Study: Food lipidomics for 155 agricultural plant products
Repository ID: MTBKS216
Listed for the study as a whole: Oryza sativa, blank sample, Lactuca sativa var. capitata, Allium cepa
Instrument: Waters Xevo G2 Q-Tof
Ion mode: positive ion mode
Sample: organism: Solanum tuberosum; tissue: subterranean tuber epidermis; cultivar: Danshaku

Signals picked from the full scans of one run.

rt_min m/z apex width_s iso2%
5.44 548.462 7.0e2 6 -
5.44 576.501 6.5e2 5 -
5.44 149.022 6.0e2 16 -
5.44 790.627 4.7e2 1 -
5.44 830.645 4.6e2 4 -
5.44 672.527 4.1e2 3 -
5.44 591.527 3.6e2 4 -
5.44 925.722 3.6e2 3 -
5.45 977.754 5.2e2 4 -
5.45 577.518 4.8e2 3 -
5.45 849.646 4.2e2 3 -
5.45 994.773 3.5e2 5 -
5.45 874.661 3.4e2 4 -
5.45 199.168 3.1e2 4 -
5.46 976.723 7.8e2 3 -
5.46 664.615 2.6e2 3 -
5.47 1019.802 6.3e2 5 -
5.47 719.677 5.6e2 5 -
5.48 1174.082 8.6e2 3 -
5.48 645.582 6.9e2 6 -
5.48 1020.793 4.8e2 4 -
5.48 604.584 4.6e2 4 -
5.48 788.615 3.5e2 4 -
5.48 859.624 3.2e2 3 -
5.48 688.504 3.0e2 6 -
5.48 698.468 2.9e2 4 -
5.49 646.593 8.6e2 6 -
5.49 1070.797 7.8e2 4 -
5.49 842.675 5.7e2 5 -
5.49 1068.802 5.5e2 6 -
5.49 1069.752 4.8e2 5 -
5.49 706.654 4.8e2 4 -
5.49 783.566 4.6e2 5 -
5.49 662.609 3.4e2 6 -
5.50 841.688 8.2e2 4 -
5.50 595.528 6.9e2 4 -
5.50 860.645 3.7e2 4 -
5.51 873.674 8.3e2 4 -
5.51 1019.782 7.5e2 5 -
5.51 880.687 5.9e2 6 -
5.51 1046.764 3.0e2 4 -
5.51 128.104 2.9e2 12 -
5.51 1049.720 2.6e2 5 -
5.52 926.743 6.6e2 4 -
5.52 624.244 4.7e2 4 -
5.52 1044.787 4.2e2 4 -
5.52 559.466 2.5e2 5 -
5.53 1034.749 3.3e2 5 -
5.54 822.598 5.3e2 6 -
5.54 589.477 4.3e2 6 -
5.54 785.591 3.5e2 4 -
5.55 756.549 8.4e2 10 -
5.55 341.304 6.5e2 3 -
5.55 1002.730 4.4e2 3 -
5.55 880.698 4.2e2 3 -
5.56 1038.725 9.9e2 4 -
5.56 169.132 7.9e2 3 -
5.56 167.033 4.0e2 4 -
5.56 279.159 2.9e2 3 -
5.56 695.463 2.6e2 8 -
5.56 1037.720 9.0e2 6 -
5.56 784.590 6.9e2 8 -
5.56 666.587 4.9e2 3 -
5.56 177.055 4.0e2 3 -
5.56 868.691 2.7e2 2 -
5.56 718.548 2.5e2 5 -
5.57 604.547 5.4e2 6 -
5.57 856.713 5.2e2 5 -
5.57 644.533 4.0e2 4 -
5.57 337.273 3.6e2 3 -
5.57 698.483 2.7e2 2 -
5.57 1033.769 9.3e2 2 -
5.57 547.448 4.9e2 2 -
5.57 784.564 4.6e2 3 -
5.57 301.216 4.5e2 3 -
5.57 652.589 3.7e2 4 -
5.57 509.492 2.6e2 5 -
5.58 802.608 6.6e2 2 -
5.58 427.387 3.7e2 3 -
5.58 575.496 3.5e2 3 -
5.58 823.587 2.9e2 4 -
5.58 391.290 8.8e2 7 -
5.58 803.665 4.2e2 4 -
5.58 694.577 2.6e2 4 -
5.58 680.619 8.1e2 5 -
5.58 844.604 4.1e2 1 -
5.59 149.932 8.5e2 2 -
5.59 188.959 7.3e2 2 -
5.59 716.522 6.6e2 11 -
5.59 679.607 4.4e2 4 -
5.59 871.647 3.6e2 2 -
5.59 183.147 3.6e2 6 -
5.59 757.562 3.0e2 4 -
5.59 301.210 2.6e2 4 -
5.59 139.123 3.3e2 5 -
5.60 149.022 5.8e2 12 -
5.60 787.609 5.6e2 5 -
5.60 781.557 4.0e2 10 -
5.60 643.518 2.8e2 2 -
5.60 640.558 2.8e2 4 -
